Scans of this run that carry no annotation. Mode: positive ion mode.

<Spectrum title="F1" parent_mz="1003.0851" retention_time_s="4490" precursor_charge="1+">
<productMz>986.1415 985.1373 973.4296 968.1873 967.1431 950.2687 948.2196 947.2260 945.1235 944.1125 943.1517 929.1810 891.0219 703.8187 678.9011 677.8076 662.8965 634.7993</productMz>
<RelativeIntensity>51.4 100.0 8.6 58.4 4.3 10.8 5.7 12.4 5.4 5.3 7.5 6.6 4.6 7.1 9.4 5.7 6.0 5.5</RelativeIntensity>
</Spectrum>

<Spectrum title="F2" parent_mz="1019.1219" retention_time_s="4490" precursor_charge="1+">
<productMz>963.8638 686.2827 652.5927 634.6729 476.8990 425.1179 335.0226 223.7972 181.9311 181.8294 155.1190 127.0721 123.1173</productMz>
<RelativeIntensity>97.3 71.9 64.3 75.1 77.2 100.0 68.4 71.2 65.9 72.8 82.4 71.8 89.2</RelativeIntensity>
</Spectrum>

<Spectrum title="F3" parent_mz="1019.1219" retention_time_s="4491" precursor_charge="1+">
<productMz>1002.2349 1001.1829 984.2201 983.1194 970.2379 966.1213 964.0284 963.0529 961.0953 958.8864 922.1482 745.9048 717.6635 689.8199 620.7775</productMz>
<RelativeIntensity>7.8 100.0 9.2 9.0 3.2 2.5 20.7 11.9 2.1 2.3 2.2 3.1 2.0 2.5 3.5</RelativeIntensity>
</Spectrum>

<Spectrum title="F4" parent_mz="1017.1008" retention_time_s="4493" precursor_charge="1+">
<productMz>999.0837 822.6708 709.0606 606.6575 531.1527 507.9577 345.0232 260.9531 217.1208 144.0883 136.9012 127.9401</productMz>
<RelativeIntensity>61.0 28.5 29.0 45.5 35.1 24.2 34.3 31.1 100.0 28.6 26.1 28.8</RelativeIntensity>
</Spectrum>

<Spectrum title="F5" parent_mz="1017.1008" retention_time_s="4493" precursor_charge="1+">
<productMz>1000.1854 999.2004 985.1741 982.2474 981.4590 964.3258 962.6917 962.0291 961.3250 959.4005 957.2816 941.3856 919.0901 717.8745 717.0389 692.7606 606.8163 603.7339</productMz>
<RelativeIntensity>66.5 100.0 5.8 48.4 22.8 26.3 6.3 24.5 15.1 7.9 7.5 7.4 6.1 9.2 7.6 5.8 15.8 6.5</RelativeIntensity>
</Spectrum>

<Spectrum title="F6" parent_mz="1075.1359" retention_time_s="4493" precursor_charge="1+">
<productMz>1018.9131 969.4825 779.4884 664.9943 603.6288 597.3604 546.9918 333.2810 258.9479 220.1298 206.8129 204.0996 173.0959 168.8943 161.9883 123.1164 115.0604</productMz>
<RelativeIntensity>100.0 30.2 33.9 36.5 31.5 31.0 28.3 29.7 28.7 47.4 29.6 52.6 44.5 35.6 34.1 39.5 28.9</RelativeIntensity>
</Spectrum>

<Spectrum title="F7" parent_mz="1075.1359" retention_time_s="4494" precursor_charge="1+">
<productMz>1058.1152 1057.2223 1056.3016 1040.3892 1039.6538 1029.1050 1027.9896 1022.3433 1020.2495 1019.1772 1018.3224 1017.2321 1012.2939 998.0811 818.0358 737.8497 718.9602 717.9454</productMz>
<RelativeIntensity>44.1 96.1 20.3 52.2 13.0 15.3 100.0 19.2 15.9 69.7 12.0 13.6 26.2 33.0 13.3 19.6 9.5 10.5</RelativeIntensity>
</Spectrum>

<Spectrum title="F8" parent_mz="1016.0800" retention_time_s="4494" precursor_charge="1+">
<productMz>999.1952 998.1354 996.0486 986.2733 981.2844 980.2896 972.1207 970.4786 960.1437 956.1395 719.0203 716.7115 715.7313 690.8286 688.8734 660.7959 604.7367 217.1986</productMz>
<RelativeIntensity>34.6 100.0 5.1 5.9 22.3 13.4 6.8 4.3 12.5 6.5 5.2 21.9 6.3 6.7 4.2 6.3 5.6 4.5</RelativeIntensity>
</Spectrum>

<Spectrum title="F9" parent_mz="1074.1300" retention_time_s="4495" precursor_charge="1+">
<productMz>1057.3009 1056.3461 1055.3359 1039.3268 1038.2585 1021.2822 1019.0474 1018.0935 1016.2195 1011.2686 1010.3230 818.0986 817.0903 718.8400 717.7114 716.9513 611.6760 487.4447</productMz>
<RelativeIntensity>29.2 100.0 12.7 15.3 17.7 8.0 19.6 69.7 6.0 22.8 5.9 17.5 13.9 15.6 21.4 11.4 5.6 5.6</RelativeIntensity>
</Spectrum>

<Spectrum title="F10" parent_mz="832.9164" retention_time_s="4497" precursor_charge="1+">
<productMz>832.9199 815.9099 814.9064 357.3908 356.3879 353.3963 352.3926 329.3596 328.3566 324.3618 301.3287 300.3250 297.3336 296.3301 282.3146 273.2973 272.2939 268.2991</productMz>
<RelativeIntensity>100.0 19.4 5.9 15.2 29.9 4.5 7.7 12.7 31.5 6.1 31.2 88.0 7.5 21.9 8.4 11.0 33.5 7.9</RelativeIntensity>
</Spectrum>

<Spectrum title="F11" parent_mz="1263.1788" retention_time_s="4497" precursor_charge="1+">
<productMz>1247.4829 1246.7115 1245.7833 1222.4733 1208.4928 1206.5228 1205.6017 1204.1833 1188.4749 1091.4021 1069.2267 832.0558 768.7648 695.9453 646.8622 639.8019 552.5612 347.3784</productMz>
<RelativeIntensity>100.0 52.6 10.8 8.5 15.2 20.8 9.1 16.9 10.0 10.8 9.9 8.5 9.7 9.9 6.5 6.6 10.4 6.7</RelativeIntensity>
</Spectrum>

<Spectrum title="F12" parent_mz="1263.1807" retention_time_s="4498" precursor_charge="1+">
<productMz>1246.3975 1245.4679 1244.6445 1207.4163 1204.6561 1203.6477 1164.3226 1147.6715 1109.4188 1090.1742 1008.4727 979.1049 954.2163 886.0630 817.9929 782.0474 531.5583 447.5444</productMz>
<RelativeIntensity>100.0 50.7 30.0 12.0 10.1 9.3 7.5 9.7 8.3 7.7 7.7 7.5 8.2 10.0 7.2 6.9 6.8 6.8</RelativeIntensity>
</Spectrum>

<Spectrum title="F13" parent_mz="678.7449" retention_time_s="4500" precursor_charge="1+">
<productMz>661.7657 660.8346 634.9240 590.7701 548.8104 520.7010 356.4119 340.4180 339.3923 338.4110 323.3571 310.3528 300.3279 282.3187 273.0594 272.2976</productMz>
<RelativeIntensity>13.5 19.8 5.5 3.5 2.6 2.1 37.5 23.8 4.7 28.2 3.6 6.4 61.9 3.6 3.0 100.0</RelativeIntensity>
</Spectrum>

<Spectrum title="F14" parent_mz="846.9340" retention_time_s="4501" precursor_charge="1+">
<productMz>846.9350 828.9230 618.6892 594.6533 590.6586 576.6423 562.6274 538.5904 534.5961 520.5803 356.3879 352.3924 338.3777 300.3257 296.3303 286.3098 282.3151 184.0728</productMz>
<RelativeIntensity>100.0 17.9 1.1 3.6 35.3 3.1 2.5 1.6 17.9 1.4 2.2 3.3 1.0 2.8 6.7 1.1 1.6 0.9</RelativeIntensity>
</Spectrum>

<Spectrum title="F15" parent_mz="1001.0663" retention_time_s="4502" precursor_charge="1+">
<productMz>984.0389 982.1276 904.6279 712.6519 595.3359 432.7120 245.1892 243.2684 243.1723 207.1732 203.1415 190.8913 189.1655 175.1112 165.1343 109.1004 97.1007</productMz>
<RelativeIntensity>55.3 37.3 27.0 29.3 29.7 29.3 37.1 27.4 51.0 32.7 100.0 30.6 27.2 35.6 30.2 32.4 40.3</RelativeIntensity>
</Spectrum>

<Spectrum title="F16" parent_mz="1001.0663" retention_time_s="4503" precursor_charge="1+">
<productMz>985.1975 984.2163 983.4941 972.3772 967.1875 966.2494 949.1996 946.1147 942.0927 928.2277 890.0648 702.9384 676.9753 539.7364 538.7469 245.1528 243.2366</productMz>
<RelativeIntensity>30.0 42.4 5.5 4.5 100.0 7.1 10.5 5.8 2.4 18.8 2.7 2.6 3.4 4.5 3.1 2.1 2.4</RelativeIntensity>
</Spectrum>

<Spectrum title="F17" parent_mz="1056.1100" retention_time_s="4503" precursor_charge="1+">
<productMz>1038.1169 999.9751 904.8385 889.4513 791.3636 734.6402 599.6791 592.2532 478.0034 472.8773 289.1261 285.0500 264.9937 217.2350 187.0483 140.1431 139.9194 124.1217</productMz>
<RelativeIntensity>53.7 100.0 15.6 19.8 15.6 23.7 21.9 18.6 17.1 16.1 17.9 16.0 17.5 15.4 17.9 22.5 18.3 14.9</RelativeIntensity>
</Spectrum>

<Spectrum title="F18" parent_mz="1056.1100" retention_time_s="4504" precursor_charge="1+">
<productMz>1039.3724 1038.2665 1037.6127 1024.3546 1022.3176 1021.3062 1020.3958 1012.4331 1010.3224 1000.0690 998.2518 996.3241 982.2509 963.8890 938.3245 924.5297 803.8646 772.0465</productMz>
<RelativeIntensity>11.0 100.0 9.7 4.4 8.2 4.4 11.2 3.5 5.8 59.4 3.4 5.6 5.9 3.4 3.3 3.1 5.5 3.7</RelativeIntensity>
</Spectrum>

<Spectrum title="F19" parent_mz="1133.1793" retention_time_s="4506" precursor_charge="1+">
<productMz>1115.3269 1078.0944 1077.1792 1076.3793 1021.1300</productMz>
<RelativeIntensity>9.6 3.4 100.0 6.9 9.9</RelativeIntensity>
</Spectrum>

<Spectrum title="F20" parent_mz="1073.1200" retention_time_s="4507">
<productMz>1056.2750 1055.2124 1038.2402 1037.3861 1020.3812 1018.1846 1017.1945 1015.2377 1013.1243 1010.3102 983.4646 816.9806 805.1904 773.8212 676.9541 578.8429 323.3858 273.2934</productMz>
<RelativeIntensity>40.6 100.0 20.1 15.7 8.2 12.6 12.0 7.8 6.1 22.5 5.8 11.1 5.9 5.0 4.4 13.6 4.2 4.3</RelativeIntensity>
</Spectrum>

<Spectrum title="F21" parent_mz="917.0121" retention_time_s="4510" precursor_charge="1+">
<productMz>900.1249 899.1978 898.3981 885.1449 882.1022 881.2451 859.1064 857.0425 819.1105 804.1033 803.0192 632.8276 604.8511 594.7829 592.7253 590.9764 578.8435 576.9149</productMz>
<RelativeIntensity>100.0 60.1 17.6 4.0 18.4 5.5 7.2 3.6 5.6 4.3 4.3 6.2 4.5 4.0 4.3 3.7 3.7 4.5</RelativeIntensity>
</Spectrum>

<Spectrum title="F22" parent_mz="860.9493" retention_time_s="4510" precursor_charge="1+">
<productMz>860.9505 842.9396 576.6425 357.3909 356.3879 354.3731 352.3924 338.3769 328.3564 310.3454 301.3291 300.3252 298.3094 296.3312 282.3150 272.2936 184.0728 97.1008</productMz>
<RelativeIntensity>100.0 3.7 1.8 1.8 39.1 1.9 2.7 7.1 3.9 1.4 1.6 56.9 2.4 1.5 9.6 1.7 5.1 2.0</RelativeIntensity>
</Spectrum>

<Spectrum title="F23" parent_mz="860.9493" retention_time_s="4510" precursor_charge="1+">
<productMz>844.0431 843.0923 842.1984 831.1608 815.0774 801.1409 622.6656 604.7656 592.7304 536.9297 357.4364 356.4280 338.4025 328.3542 300.3230 299.3716 298.2575 272.1879</productMz>
<RelativeIntensity>100.0 63.6 23.2 4.2 8.6 3.3 2.9 2.4 3.4 2.7 3.8 62.6 8.9 5.5 63.5 2.7 4.2 2.6</RelativeIntensity>
</Spectrum>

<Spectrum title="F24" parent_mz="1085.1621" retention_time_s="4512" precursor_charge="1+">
<productMz>1068.2004 1067.2411 1053.3020 1050.2643 1049.1888 1040.4618 1039.2377 1038.2070 1029.2347 1028.0272 1027.2695 1025.4344 1024.7926 832.7142 831.6898 785.9132 590.8362 493.6783</productMz>
<RelativeIntensity>24.0 100.0 3.8 5.1 9.2 3.4 4.6 32.5 14.4 3.7 4.8 5.2 4.6 13.3 5.7 3.7 3.6 10.6</RelativeIntensity>
</Spectrum>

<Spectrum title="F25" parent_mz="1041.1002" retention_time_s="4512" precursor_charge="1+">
<productMz>1024.0873 918.6500 771.4272 655.3898 548.4263 509.2224 406.3905 383.1938 361.7495 282.7100 264.2756 243.1724 240.1002 211.1274 135.8667 131.8608 123.1160 109.1005</productMz>
<RelativeIntensity>93.4 41.0 34.5 44.6 39.3 41.1 33.0 35.6 42.7 35.5 39.3 100.0 28.1 30.1 36.3 35.0 36.2 44.1</RelativeIntensity>
</Spectrum>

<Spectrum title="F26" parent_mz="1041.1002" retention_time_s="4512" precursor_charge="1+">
<productMz>1025.2987 1024.3992 1023.7872 1014.1802 1008.6521 1007.1035 1006.2308 1000.2311 995.2463 986.2712 985.5099 984.2815 983.0835 982.0601 930.2411 926.3723 774.1138 284.3196</productMz>
<RelativeIntensity>16.8 100.0 28.2 4.1 3.0 5.7 16.9 3.3 7.0 6.9 4.9 8.9 3.3 11.0 2.9 3.0 4.0 5.0</RelativeIntensity>
</Spectrum>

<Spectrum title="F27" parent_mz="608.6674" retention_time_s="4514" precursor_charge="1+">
<productMz>591.7796 590.8037 352.4579 296.3835</productMz>
<RelativeIntensity>49.7 100.0 28.4 21.2</RelativeIntensity>
</Spectrum>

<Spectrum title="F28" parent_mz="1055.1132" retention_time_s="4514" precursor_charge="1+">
<productMz>1047.9999 1037.1106 998.9805 947.3345 870.7056 774.6003 689.3875 687.0577 664.7157 391.6964 321.1625 300.1559 252.2169 184.0729 149.0148 140.1417 136.9270 123.1156</productMz>
<RelativeIntensity>33.2 59.7 100.0 25.7 25.8 26.7 30.2 37.8 34.6 26.1 29.0 26.7 23.3 52.3 25.2 35.4 24.4 36.2</RelativeIntensity>
</Spectrum>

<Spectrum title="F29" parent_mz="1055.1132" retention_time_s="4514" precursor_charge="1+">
<productMz>1038.2759 1037.2323 1027.3226 1023.1875 1020.4166 1019.5035 1013.4916 1009.3794 1000.1343 999.2057 998.2802 997.3978 995.2384 994.3335 914.3669 866.6376 803.4108 802.5609</productMz>
<RelativeIntensity>20.9 100.0 4.0 3.5 7.2 6.7 3.2 6.3 4.3 33.3 4.8 6.4 3.8 2.8 2.5 2.8 3.0 2.5</RelativeIntensity>
</Spectrum>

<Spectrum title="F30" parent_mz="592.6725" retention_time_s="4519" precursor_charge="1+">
<productMz>297.3645</productMz>
<RelativeIntensity>100.0</RelativeIntensity>
</Spectrum>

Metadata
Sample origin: Homo sapiens
Instrument: LTQ Orbitrap Velos
Time: 0 h
Treatment: mock infection
Method: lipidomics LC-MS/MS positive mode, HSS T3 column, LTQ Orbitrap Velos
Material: primary human airway epithelial cells
Project: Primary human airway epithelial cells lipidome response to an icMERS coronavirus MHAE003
